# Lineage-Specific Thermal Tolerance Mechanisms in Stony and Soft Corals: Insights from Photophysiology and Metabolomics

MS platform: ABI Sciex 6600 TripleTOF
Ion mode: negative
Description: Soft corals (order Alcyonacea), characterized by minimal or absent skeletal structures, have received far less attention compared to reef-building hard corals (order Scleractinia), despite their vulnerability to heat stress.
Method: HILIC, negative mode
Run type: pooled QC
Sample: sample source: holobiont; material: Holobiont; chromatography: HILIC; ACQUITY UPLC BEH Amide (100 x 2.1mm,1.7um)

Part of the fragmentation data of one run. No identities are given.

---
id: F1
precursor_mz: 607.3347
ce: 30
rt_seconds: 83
mzs: [45.0367, 89.0234, 117.0176, 187.0288, 275.2037, 492.3552, 531.1559, 531.1716, 531.1933, 580.3695]
intensities: [149, 548, 958, 303, 92, 614, 128, 765, 893, 1000]

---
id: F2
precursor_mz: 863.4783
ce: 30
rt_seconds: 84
mzs: [112.0181, 687.5350, 730.5588, 745.5249, 748.5191, 748.5338, 748.5569, 751.5336, 751.5652, 751.5844, 775.5272, 836.5482, 836.6335, 863.4858]
intensities: [10, 10, 15, 10, 10, 31, 15, 46, 59, 31, 10, 403, 21, 1000]

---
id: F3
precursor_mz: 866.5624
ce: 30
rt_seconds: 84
mzs: [45.0355, 89.0232, 114.9383, 116.9312, 117.0187, 748.5316, 748.5546, 748.5953, 751.5892, 792.5618, 792.5784, 839.5402, 863.4681, 866.5720]
intensities: [38, 197, 22, 56, 736, 1000, 836, 85, 228, 29, 88, 90, 245, 812]

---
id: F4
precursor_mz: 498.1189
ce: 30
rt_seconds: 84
mzs: [132.9036, 143.0328, 148.0052, 166.0118, 212.0588, 283.0665, 291.1989, 309.0746, 309.1310, 309.1986, 309.2134, 310.0833, 310.0927, 337.1140]
intensities: [193, 527, 332, 1000, 489, 282, 286, 295, 812, 553, 479, 295, 333, 308]

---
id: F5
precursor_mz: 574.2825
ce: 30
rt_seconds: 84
mzs: [61.9888, 112.0203, 124.0420, 156.0653, 185.0443, 210.0396, 224.1007, 260.0664, 276.1963, 277.2066, 278.2215, 342.1122, 367.1105, 385.1266]
intensities: [1000, 121, 106, 820, 560, 350, 95, 82, 106, 359, 318, 188, 961, 834]

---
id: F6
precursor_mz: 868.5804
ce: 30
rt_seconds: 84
mzs: [89.0235, 117.0191, 570.4842, 750.5564, 868.5811]
intensities: [72, 356, 21, 1000, 419]

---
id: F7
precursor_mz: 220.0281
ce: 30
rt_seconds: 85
mzs: [59.0139, 61.9903, 121.0649, 148.0583, 149.0702, 205.1182, 205.1262]
intensities: [201, 69, 96, 955, 639, 625, 1000]

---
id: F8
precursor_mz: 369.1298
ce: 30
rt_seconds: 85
mzs: [98.0069, 98.0269, 109.0248, 126.0559, 138.0526, 140.0173, 141.9970, 155.0338, 173.0275, 180.0305, 197.0316, 205.0571, 212.0576, 226.0714]
intensities: [73, 41, 48, 1000, 32, 280, 44, 103, 36, 31, 58, 26, 40, 42]

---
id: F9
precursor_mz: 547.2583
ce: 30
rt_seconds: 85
mzs: [111.0086, 112.0377, 117.0215, 182.0050, 251.2027, 253.0941, 265.1506, 288.1515, 288.1681, 314.1432, 332.1467, 422.1745, 485.2347, 503.2541]
intensities: [457, 195, 171, 106, 1000, 711, 86, 89, 223, 140, 719, 945, 724, 206]

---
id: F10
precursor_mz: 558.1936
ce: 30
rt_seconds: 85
mzs: [45.9923, 126.0553, 140.0182, 192.0648, 199.0591, 210.0388, 226.0735, 244.0263, 253.0944, 265.1483, 275.2058, 276.2078, 369.1301]
intensities: [69, 356, 45, 53, 108, 83, 96, 377, 101, 83, 105, 106, 1000]

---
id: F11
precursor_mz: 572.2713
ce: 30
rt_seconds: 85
mzs: [59.0147, 61.9899, 112.0411, 138.0533, 253.0954, 254.0936, 258.0621, 275.1511, 275.1992, 276.2055, 339.1221, 347.2528, 365.2721, 545.3266]
intensities: [27, 245, 98, 32, 163, 104, 391, 26, 599, 1000, 51, 29, 56, 28]

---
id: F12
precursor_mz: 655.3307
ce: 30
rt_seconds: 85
mzs: [45.0381, 89.0235, 117.0195, 161.0430, 212.0587, 253.0834, 275.1996, 276.2066, 301.2046, 301.2278, 373.0822]
intensities: [68, 281, 1000, 108, 49, 162, 705, 56, 88, 118, 66]

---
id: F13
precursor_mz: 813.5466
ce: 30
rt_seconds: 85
mzs: [61.9884, 736.4903, 736.5493, 739.5286, 753.5712, 813.5348]
intensities: [1000, 22, 33, 44, 33, 470]

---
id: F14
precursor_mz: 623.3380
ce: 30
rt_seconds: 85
mzs: [59.0134, 111.0195, 148.0065, 177.0740, 212.0566, 238.0285, 253.0948, 282.0962, 283.2395, 301.2168, 327.2305, 337.1002, 579.2173, 579.2542]
intensities: [31, 257, 61, 27, 29, 47, 328, 34, 152, 52, 1000, 92, 97, 73]

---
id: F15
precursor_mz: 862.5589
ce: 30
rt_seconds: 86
mzs: [405.2685, 458.2659, 464.3108, 685.5174, 686.5341, 729.5550, 744.5659, 744.6166, 750.5546, 750.5784, 774.5325, 835.5104, 835.5347]
intensities: [367, 332, 197, 454, 191, 542, 299, 100, 1000, 200, 305, 501, 659]

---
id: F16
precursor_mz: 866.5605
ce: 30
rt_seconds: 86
mzs: [89.0249, 117.0189, 748.5408, 748.5861, 778.5818, 866.5668]
intensities: [134, 406, 1000, 178, 83, 417]

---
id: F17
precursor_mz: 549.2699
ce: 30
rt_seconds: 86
mzs: [41.9999, 59.0188, 156.0683, 253.0955, 253.2172, 393.2363, 448.2818, 448.3102, 464.3290]
intensities: [25, 52, 24, 254, 1000, 29, 328, 61, 62]

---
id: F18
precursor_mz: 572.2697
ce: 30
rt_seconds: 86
mzs: [61.9883, 112.0412, 138.0546, 143.0313, 231.2139, 235.0815, 253.0936, 254.1016, 258.0594, 261.0615, 275.2015, 276.2031, 347.2628, 365.2720]
intensities: [367, 51, 28, 30, 31, 37, 217, 47, 437, 35, 478, 1000, 50, 87]

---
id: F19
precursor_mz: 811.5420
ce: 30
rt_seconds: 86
mzs: [61.9878, 89.0259, 179.0534, 631.5839, 693.4884, 693.5151, 751.5569, 772.5151]
intensities: [234, 24, 45, 64, 67, 22, 1000, 118]

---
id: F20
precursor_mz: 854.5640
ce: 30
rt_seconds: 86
mzs: [89.0230, 103.0028, 117.0186, 736.5395, 750.5513, 780.5820, 854.5618]
intensities: [62, 23, 359, 1000, 58, 133, 312]

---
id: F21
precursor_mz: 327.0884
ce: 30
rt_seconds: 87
mzs: [66.0009, 75.0107, 137.9875, 153.0302, 194.0483]
intensities: [864, 737, 1000, 263, 593]

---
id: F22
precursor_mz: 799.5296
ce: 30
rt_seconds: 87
mzs: [45.9921, 61.9881, 736.5306, 739.5615, 772.5190, 799.5354]
intensities: [36, 1000, 266, 95, 97, 367]

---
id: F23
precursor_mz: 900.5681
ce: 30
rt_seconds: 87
mzs: [103.0027, 117.0197, 163.0183, 577.2500, 697.5019, 711.5272, 724.4819, 737.5497, 781.6257, 782.5460, 782.5853, 782.6202, 796.6231, 900.5739]
intensities: [149, 512, 872, 253, 222, 168, 311, 799, 294, 294, 441, 1000, 653, 315]

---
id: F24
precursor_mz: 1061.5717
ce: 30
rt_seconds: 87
mzs: [75.0086, 103.0010, 117.0117, 379.1267, 397.1403, 655.3401, 673.3396, 681.3464, 957.5403, 957.5635, 1061.5623]
intensities: [38, 186, 33, 13, 65, 9, 44, 49, 21, 137, 1000]

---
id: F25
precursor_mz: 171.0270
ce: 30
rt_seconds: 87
mzs: [52.0211, 96.9590]
intensities: [399, 1000]

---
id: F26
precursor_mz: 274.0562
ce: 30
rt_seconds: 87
mzs: [61.9904, 75.0098, 96.9598, 103.0014, 123.0432, 123.0560, 132.0396, 150.0581]
intensities: [21, 1000, 52, 120, 146, 44, 151, 725]

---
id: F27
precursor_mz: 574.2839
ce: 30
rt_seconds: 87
mzs: [61.9885, 156.0647, 185.0450, 210.0435, 226.0758, 253.0897, 254.0852, 259.0634, 277.2156, 278.2138, 342.1125, 353.1030, 367.1149, 385.1239]
intensities: [1000, 220, 173, 87, 38, 66, 59, 45, 188, 231, 60, 69, 142, 337]

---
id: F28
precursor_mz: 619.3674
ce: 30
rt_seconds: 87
mzs: [103.0018, 421.2620, 494.1583, 542.3214, 592.3654, 619.3723]
intensities: [41, 136, 49, 206, 1000, 890]

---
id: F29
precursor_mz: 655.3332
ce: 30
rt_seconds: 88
mzs: [45.0347, 89.0231, 117.0176, 148.0088, 161.0441, 253.0734, 253.0965, 275.2013, 301.2109]
intensities: [45, 219, 452, 33, 23, 57, 93, 1000, 31]

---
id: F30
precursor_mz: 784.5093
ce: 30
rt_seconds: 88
mzs: [148.0049, 568.4807, 738.5335, 748.5299, 784.5195]
intensities: [26, 155, 235, 917, 1000]

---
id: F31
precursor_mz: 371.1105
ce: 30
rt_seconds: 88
mzs: [61.9865, 63.9435, 80.0536, 96.0080, 99.0422, 124.0384, 126.0545, 154.0535, 156.0683, 181.9370, 211.0607, 212.0451]
intensities: [149, 378, 85, 93, 376, 1000, 425, 235, 236, 127, 275, 550]

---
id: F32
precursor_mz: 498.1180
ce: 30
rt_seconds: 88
mzs: [141.0531, 148.0069, 166.0159, 212.0618, 226.0674, 265.1268, 282.0999, 291.0735, 309.1228, 309.1332, 310.0840, 310.0985, 337.0901, 337.1083]
intensities: [250, 1000, 631, 586, 421, 171, 176, 239, 185, 185, 123, 678, 193, 386]

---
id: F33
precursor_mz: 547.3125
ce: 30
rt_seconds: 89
mzs: [111.0086, 112.0400, 250.1929, 251.1995, 253.0973, 254.1058, 279.1207, 288.1682, 332.1455, 422.1759, 474.1906, 475.2208, 475.2443, 503.2447]
intensities: [182, 220, 164, 1000, 110, 110, 260, 338, 567, 427, 226, 207, 170, 116]

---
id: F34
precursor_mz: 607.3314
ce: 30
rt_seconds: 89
mzs: [45.0362, 61.9893, 89.0232, 117.0196, 227.2024, 253.2197, 492.3446, 492.3694, 531.1645, 531.1895, 563.1891, 580.3359, 580.3586, 580.3799]
intensities: [129, 71, 393, 1000, 46, 48, 67, 22, 731, 163, 155, 24, 49, 73]

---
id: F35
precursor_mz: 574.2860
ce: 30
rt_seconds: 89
mzs: [61.9891, 156.0666, 185.0471, 210.0381, 226.0723, 253.0888, 275.2036, 276.1934, 276.2068, 277.2074, 277.2231, 278.2185, 367.1198, 385.1236]
intensities: [1000, 144, 91, 59, 55, 38, 60, 30, 23, 28, 38, 99, 135, 254]

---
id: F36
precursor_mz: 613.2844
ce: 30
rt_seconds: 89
mzs: [75.0088, 103.0033, 253.0909]
intensities: [461, 1000, 21]

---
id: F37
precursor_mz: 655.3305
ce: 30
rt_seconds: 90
mzs: [43.0182, 45.0359, 89.0257, 113.0222, 117.0205, 148.0104, 163.0169, 253.0952, 275.1963, 275.2199, 379.1118, 397.1400, 466.3075]
intensities: [29, 52, 132, 47, 429, 20, 43, 284, 1000, 56, 65, 44, 48]

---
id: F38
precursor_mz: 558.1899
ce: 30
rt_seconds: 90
mzs: [126.0549, 140.0200, 152.0380, 166.0147, 192.0638, 199.0606, 200.0375, 226.0705, 244.0272, 265.0742, 275.2039, 291.0699, 369.0803, 369.1294]
intensities: [270, 67, 43, 45, 72, 61, 37, 65, 169, 42, 180, 44, 50, 1000]

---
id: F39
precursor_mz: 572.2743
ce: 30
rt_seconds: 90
mzs: [61.9888, 112.0404, 253.0942, 254.0999, 258.0603, 275.2001, 276.2039, 365.2619]
intensities: [404, 39, 185, 86, 140, 589, 1000, 69]

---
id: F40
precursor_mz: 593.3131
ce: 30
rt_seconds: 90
mzs: [75.0082, 80.9173, 103.0020, 253.2163, 275.2037, 276.1998, 337.1880, 357.1901, 566.3428]
intensities: [405, 105, 1000, 248, 388, 130, 72, 516, 186]

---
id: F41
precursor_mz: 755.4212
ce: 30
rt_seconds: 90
mzs: [61.9881, 144.0176, 146.9645, 243.0387, 566.3348, 755.4253]
intensities: [32, 33, 33, 63, 1000, 969]

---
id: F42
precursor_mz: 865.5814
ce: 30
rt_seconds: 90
mzs: [307.0967, 566.3395, 777.5627, 791.5172, 791.5438, 813.5632, 838.5334, 838.5708, 838.6033, 865.5739]
intensities: [93, 253, 74, 224, 75, 76, 1000, 385, 769, 860]

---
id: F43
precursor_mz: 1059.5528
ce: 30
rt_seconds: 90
mzs: [75.0121, 103.0030, 397.1274, 699.3359, 699.3704, 955.5540, 1035.5355]
intensities: [296, 946, 645, 475, 285, 1000, 578]

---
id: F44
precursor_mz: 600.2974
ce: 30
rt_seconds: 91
mzs: [61.9877, 156.0595, 156.0693, 411.1433, 573.4511]
intensities: [452, 261, 685, 423, 1000]

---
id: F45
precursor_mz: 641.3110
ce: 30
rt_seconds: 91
mzs: [75.0068, 103.0036, 117.0147, 148.0087, 156.0595, 327.0990, 496.2771, 556.2708]
intensities: [272, 1000, 181, 204, 105, 379, 374, 297]

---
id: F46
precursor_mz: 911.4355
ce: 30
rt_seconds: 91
mzs: [303.2339, 367.1171, 399.1367, 722.4540, 722.5106, 722.5867, 734.5209, 735.5206, 777.5685, 793.5998, 807.6143]
intensities: [35, 35, 750, 21, 1000, 65, 21, 50, 21, 57, 27]

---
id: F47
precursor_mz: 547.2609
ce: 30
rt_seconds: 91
mzs: [251.1989, 253.0935, 275.2000, 332.1449, 422.1679, 459.2603, 460.2116, 462.2926, 465.3087, 474.1922, 474.2401, 475.2109, 488.2103, 503.2507]
intensities: [1000, 162, 113, 214, 70, 73, 49, 65, 65, 198, 82, 124, 50, 238]

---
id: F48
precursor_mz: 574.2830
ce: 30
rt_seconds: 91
mzs: [61.9887, 156.0662, 185.0474, 210.0401, 224.0913, 226.0697, 253.0905, 275.2068, 277.2154, 278.2197, 342.1186, 367.1177, 385.1299]
intensities: [1000, 174, 72, 50, 27, 50, 53, 89, 167, 140, 35, 161, 290]

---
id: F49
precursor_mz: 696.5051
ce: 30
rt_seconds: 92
mzs: [614.4489, 669.4982, 696.5120]
intensities: [16, 690, 1000]

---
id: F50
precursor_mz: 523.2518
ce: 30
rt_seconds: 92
mzs: [122.9804, 227.2020, 243.1723, 243.2174, 253.0931, 275.1988, 275.2204, 287.1684, 316.1699, 334.2035, 387.2473]
intensities: [44, 1000, 187, 156, 468, 207, 50, 253, 53, 128, 98]

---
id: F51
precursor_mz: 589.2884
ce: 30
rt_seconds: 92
mzs: [75.0112, 103.0045, 150.0050, 156.0686, 157.0677, 199.0582, 210.0414, 212.0560, 222.0761, 226.0692, 354.1103, 399.1463, 400.1442, 464.3194]
intensities: [54, 120, 71, 255, 98, 44, 116, 58, 65, 44, 48, 417, 1000, 55]

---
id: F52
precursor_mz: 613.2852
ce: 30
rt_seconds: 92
mzs: [75.0086, 103.0032, 555.2823]
intensities: [406, 1000, 21]

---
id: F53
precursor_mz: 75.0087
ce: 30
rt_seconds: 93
mzs: [44.9988]
intensities: [1000]

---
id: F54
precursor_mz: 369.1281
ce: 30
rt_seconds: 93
mzs: [126.0557, 140.0182, 150.9923, 157.0416, 180.0260, 182.0289, 184.0625, 197.0322, 199.0587, 210.0447, 212.0556, 347.2521]
intensities: [1000, 106, 28, 33, 66, 21, 47, 51, 24, 28, 81, 39]

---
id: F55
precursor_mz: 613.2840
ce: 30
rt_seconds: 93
mzs: [75.0087, 103.0031, 273.1860]
intensities: [384, 1000, 21]

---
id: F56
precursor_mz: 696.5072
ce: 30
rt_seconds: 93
mzs: [614.4514, 669.5003, 696.5087]
intensities: [17, 774, 1000]

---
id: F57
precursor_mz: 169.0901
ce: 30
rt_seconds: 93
mzs: [41.0048, 43.0200, 59.0121, 95.0479, 96.9600, 97.0269]
intensities: [342, 281, 123, 313, 1000, 632]

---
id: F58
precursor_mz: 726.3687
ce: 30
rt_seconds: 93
mzs: [216.0887, 546.4863, 577.2437, 577.2892, 578.2367, 578.2758, 608.2061]
intensities: [611, 360, 74, 296, 1000, 74, 304]

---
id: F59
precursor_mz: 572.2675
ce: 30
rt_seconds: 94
mzs: [61.9887, 253.0929, 254.0966, 258.0575, 275.2001, 276.2043, 347.2555, 365.2724]
intensities: [265, 151, 45, 37, 669, 1000, 86, 134]

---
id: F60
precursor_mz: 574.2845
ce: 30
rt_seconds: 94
mzs: [61.9882, 112.0395, 156.0653, 185.0435, 210.0379, 226.0642, 253.0942, 275.1989, 276.2004, 277.2117, 278.2304, 342.1134, 367.1164, 385.1269]
intensities: [1000, 21, 78, 97, 51, 30, 24, 33, 64, 38, 22, 38, 126, 148]
